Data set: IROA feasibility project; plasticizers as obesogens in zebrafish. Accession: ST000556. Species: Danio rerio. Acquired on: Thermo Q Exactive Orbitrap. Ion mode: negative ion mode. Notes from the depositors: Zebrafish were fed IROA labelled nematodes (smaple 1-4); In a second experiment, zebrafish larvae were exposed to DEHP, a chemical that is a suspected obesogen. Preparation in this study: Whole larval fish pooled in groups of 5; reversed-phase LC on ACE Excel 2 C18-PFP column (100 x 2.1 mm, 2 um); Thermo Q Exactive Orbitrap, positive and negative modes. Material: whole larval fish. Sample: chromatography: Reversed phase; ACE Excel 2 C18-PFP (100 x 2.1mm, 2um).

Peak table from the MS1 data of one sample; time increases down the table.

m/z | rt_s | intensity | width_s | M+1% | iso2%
158.012 | 45 | 4.9e4 | 2 | - | -
220.012 | 45 | 3.9e4 | 2 | - | -
216.012 | 45 | 3.7e4 | 2 | - | -
242.010 | 45 | 3.3e4 | 1 | - | -
181.947 | 45 | 3.0e4 | 2 | - | -
249.001 | 45 | 2.8e4 | 2 | - | -
209.066 | 45 | 2.6e4 | 2 | - | -
181.917 | 45 | 2.6e4 | 1 | - | -
294.069 | 45 | 2.6e4 | 1 | - | -
266.005 | 45 | 2.5e4 | 1 | - | -
185.972 | 45 | 2.2e4 | 2 | - | -
262.038 | 45 | 1.1e5 | 2 | - | -
273.986 | 45 | 1.1e5 | 2 | - | -
119.947 | 45 | 7.9e4 | 2 | - | -
263.034 | 45 | 6.1e4 | 2 | - | -
306.045 | 45 | 4.2e4 | 2 | - | -
121.944 | 45 | 4.1e4 | 2 | - | -
177.980 | 45 | 3.6e4 | 2 | - | -
283.105 | 45 | 3.4e4 | 2 | - | -
229.980 | 45 | 3.2e4 | 2 | - | -
244.016 | 45 | 3.1e4 | 1 | - | -
116.003 | 45 | 2.7e4 | 1 | - | -
174.024 | 45 | 2.5e4 | 1 | - | -
226.928 | 45 | 2.0e4 | 3 | - | -
126.000 | 45 | 2.0e4 | 2 | - | -
152.996 | 45 | 1.2e5 | 2 | - | -
274.982 | 45 | 1.2e5 | 2 | - | -
405.108 | 45 | 1.1e5 | 3 | 27 | -
168.027 | 45 | 7.2e4 | 2 | - | -
88.901 | 45 | 6.0e4 | 2 | - | -
101.981 | 45 | 5.9e4 | 3 | - | -
102.056 | 45 | 4.1e4 | 2 | - | -
197.985 | 45 | 2.9e4 | 3 | - | -
275.020 | 45 | 2.9e4 | 3 | - | -
221.026 | 45 | 2.7e4 | 1 | - | -
315.082 | 45 | 2.3e4 | 1 | - | -
403.147 | 45 | 2.3e4 | 1 | - | -
168.013 | 45 | 2.2e4 | 2 | - | -
106.016 | 45 | 2.0e4 | 2 | - | -
230.039 | 45 | 2.0e4 | 2 | - | -
280.004 | 45 | 1.9e4 | 2 | - | -
260.045 | 45 | 1.9e4 | 1 | - | -
214.033 | 45 | 1.0e5 | 2 | - | -
163.025 | 45 | 1.0e5 | 3 | - | -
231.024 | 45 | 9.0e4 | 2 | - | -
242.079 | 45 | 7.1e4 | 3 | - | -
319.090 | 45 | 6.9e4 | 2 | - | -
229.998 | 45 | 6.2e4 | 3 | - | -
242.051 | 45 | 4.7e4 | 2 | - | -
187.025 | 45 | 4.7e4 | 2 | - | -
248.005 | 45 | 4.1e4 | 1 | - | -
414.088 | 45 | 4.1e4 | 2 | - | -
252.108 | 45 | 4.1e4 | 3 | - | -
163.005 | 45 | 3.3e4 | 2 | - | -
151.022 | 45 | 3.2e4 | 3 | - | -
190.021 | 45 | 2.4e4 | 1 | - | -
357.104 | 45 | 2.1e4 | 3 | - | -
259.876 | 45 | 2.1e4 | 2 | - | -
218.976 | 45 | 2.1e4 | 2 | - | -
234.027 | 45 | 2.1e4 | 1 | - | -
159.030 | 45 | 2.0e4 | 3 | - | -
344.101 | 45 | 2.0e4 | 1 | - | -
386.102 | 45 | 1.8e4 | 3 | - | -
258.023 | 46 | 1.1e5 | 3 | - | -
232.013 | 46 | 1.0e5 | 2 | - | -
277.016 | 46 | 5.4e4 | 1 | - | -
279.926 | 46 | 4.5e4 | 2 | - | -
175.047 | 46 | 3.2e4 | 2 | - | -
235.936 | 46 | 3.1e4 | 2 | - | -
257.025 | 46 | 2.5e4 | 2 | - | -
367.104 | 46 | 2.2e4 | 3 | - | -
212.022 | 46 | 2.1e4 | 2 | - | -
278.015 | 46 | 2.0e4 | 2 | - | -
268.031 | 46 | 2.0e4 | 1 | - | -
225.926 | 46 | 1.9e4 | 1 | - | -
89.075 | 46 | 1.0e5 | 2 | - | -
188.006 | 46 | 8.7e4 | 1 | - | -
94.980 | 46 | 6.8e4 | 3 | - | -
276.017 | 46 | 6.2e4 | 2 | - | -
232.093 | 46 | 4.4e4 | 4 | - | -
132.041 | 46 | 2.6e4 | 2 | - | -
305.111 | 46 | 2.0e4 | 1 | - | -
213.018 | 46 | 8.5e4 | 4 | - | -
429.087 | 46 | 4.7e4 | 4 | - | -
259.105 | 46 | 4.1e4 | 2 | - | -
219.062 | 46 | 3.4e4 | 2 | - | -
192.087 | 46 | 2.8e4 | 1 | - | -
233.029 | 46 | 2.1e4 | 2 | - | -
227.996 | 46 | 1.9e4 | 3 | - | -
88.899 | 46 | 1.1e5 | 2 | - | -
214.014 | 46 | 8.8e4 | 3 | - | -
246.073 | 46 | 4.6e4 | 2 | - | -
516.205 | 46 | 4.0e4 | 2 | - | -
249.016 | 46 | 3.7e4 | 1 | - | -
71.013 | 46 | 2.8e4 | 1 | - | -
200.017 | 46 | 2.6e4 | 1 | - | -
196.976 | 46 | 2.2e4 | 2 | - | -
264.083 | 46 | 2.1e4 | 2 | - | -
276.038 | 46 | 2.0e4 | 1 | - | -
506.153 | 46 | 1.3e5 | 2 | 22 | -
131.082 | 46 | 1.0e5 | 3 | - | -
138.971 | 46 | 4.1e4 | 2 | - | -
125.024 | 46 | 2.6e4 | 3 | - | -
195.992 | 46 | 2.3e4 | 2 | - | -
118.992 | 46 | 2.1e4 | 4 | - | -
236.016 | 46 | 1.9e4 | 2 | - | -
189.052 | 47 | 2.9e4 | 2 | - | -
277.984 | 47 | 2.9e4 | 3 | - | -
121.012 | 47 | 2.6e4 | 2 | - | -
232.026 | 47 | 1.4e5 | 2 | - | -
166.034 | 47 | 7.1e4 | 2 | - | -
87.008 | 47 | 5.8e4 | 1 | - | -
683.221 | 47 | 3.8e4 | 1 | - | -
78.958 | 47 | 3.2e4 | 3 | - | -
170.974 | 47 | 3.2e4 | 2 | - | -
263.077 | 47 | 3.0e4 | 3 | - | -
267.072 | 47 | 2.7e4 | 2 | - | -
409.097 | 47 | 2.4e4 | 3 | - | -
356.058 | 47 | 1.9e4 | 1 | - | -
327.093 | 47 | 1.9e4 | 3 | - | -
309.102 | 47 | 1.1e5 | 3 | - | -
205.083 | 47 | 9.2e4 | 3 | - | -
221.066 | 47 | 8.3e4 | 2 | - | -
281.087 | 47 | 5.8e4 | 3 | - | -
283.078 | 47 | 3.8e4 | 3 | - | -
293.997 | 47 | 3.5e4 | 2 | - | -
471.067 | 47 | 3.0e4 | 3 | - | -
166.975 | 47 | 6.5e4 | 3 | - | -
188.024 | 47 | 3.5e4 | 2 | - | -
260.969 | 47 | 2.6e4 | 3 | - | -
138.031 | 47 | 1.9e4 | 3 | - | -
398.094 | 48 | 1.4e5 | 2 | 16 | -
89.009 | 48 | 1.3e5 | 14 | - | -
134.990 | 48 | 6.0e4 | 3 | - | -
100.988 | 48 | 5.6e4 | 11 | - | -
210.972 | 48 | 3.9e4 | 2 | - | -
172.970 | 48 | 2.6e4 | 3 | - | -
133.994 | 48 | 2.5e4 | 3 | - | -
126.905 | 48 | 2.5e4 | 2 | - | -
650.216 | 48 | 2.2e4 | 1 | - | -
442.120 | 48 | 2.0e4 | 2 | - | -
420.077 | 48 | 4.2e4 | 2 | - | -
202.083 | 48 | 3.9e4 | 5 | - | -
310.104 | 48 | 2.6e4 | 2 | - | -
247.028 | 48 | 2.2e4 | 3 | - | -
439.119 | 48 | 1.9e4 | 1 | - | -
114.031 | 48 | 3.9e4 | 3 | - | -
111.020 | 48 | 1.9e4 | 3 | - | -
92.007 | 48 | 6.6e4 | 14 | - | -
376.043 | 48 | 4.3e4 | 2 | - | -
140.986 | 48 | 4.0e4 | 2 | - | -
499.153 | 48 | 2.0e4 | 2 | - | -
392.142 | 48 | 1.9e4 | 2 | - | -
87.008 | 48 | 6.2e4 | 14 | - | -
376.085 | 48 | 5.3e4 | 2 | - | -
140.994 | 48 | 5.3e4 | 2 | - | -
266.087 | 48 | 4.2e4 | 3 | - | -
256.059 | 48 | 3.8e4 | 2 | - | -
158.034 | 48 | 2.5e4 | 2 | - | -
140.010 | 48 | 2.1e4 | 2 | - | -
425.070 | 48 | 2.1e4 | 1 | - | -
162.077 | 49 | 1.3e5 | 2 | - | -
152.002 | 49 | 6.6e4 | 3 | - | -
203.067 | 49 | 6.4e4 | 3 | - | -
225.023 | 49 | 5.6e4 | 2 | - | -
97.004 | 49 | 4.2e4 | 3 | - | -
206.067 | 49 | 2.4e4 | 2 | - | -
256.955 | 49 | 2.3e4 | 3 | - | -
247.031 | 49 | 1.9e4 | 2 | - | -
447.220 | 49 | 2.7e4 | 2 | - | -
159.004 | 49 | 5.9e4 | 2 | - | -
115.015 | 49 | 5.7e4 | 3 | - | -
84.951 | 49 | 7.2e4 | 2 | - | -
149.009 | 49 | 3.3e4 | 4 | - | -
118.015 | 49 | 6.4e4 | 62 | - | -
310.078 | 49 | 3.8e4 | 4 | - | -
220.083 | 49 | 3.2e4 | 2 | - | -
565.049 | 49 | 2.7e4 | 3 | - | -
117.019 | 49 | 2.1e4 | 2 | - | -
191.020 | 49 | 2.1e4 | 3 | - | -
89.075 | 50 | 1.2e5 | 2 | - | -
88.901 | 50 | 7.6e4 | 1 | - | -
83.024 | 50 | 5.1e4 | 50 | - | -
184.075 | 50 | 2.4e4 | 2 | - | -
177.040 | 50 | 2.3e4 | 2 | - | -
131.035 | 50 | 1.9e4 | 3 | - | -
189.088 | 50 | 4.9e4 | 2 | - | -
173.007 | 50 | 3.2e4 | 1 | - | -
238.093 | 50 | 2.1e4 | 2 | - | -
215.022 | 50 | 2.0e4 | 2 | - | -
786.249 | 50 | 1.9e4 | 2 | - | -
88.899 | 50 | 9.2e4 | 2 | - | -
207.014 | 50 | 3.5e4 | 3 | - | -
609.187 | 50 | 3.1e4 | 2 | - | -
633.122 | 50 | 3.0e4 | 3 | - | -
215.010 | 50 | 3.2e4 | 6 | - | -
131.046 | 50 | 1.9e4 | 2 | - | -
86.007 | 51 | 1.3e5 | 2 | - | -
278.114 | 51 | 7.3e4 | 2 | - | -
277.118 | 51 | 3.2e4 | 2 | - | -
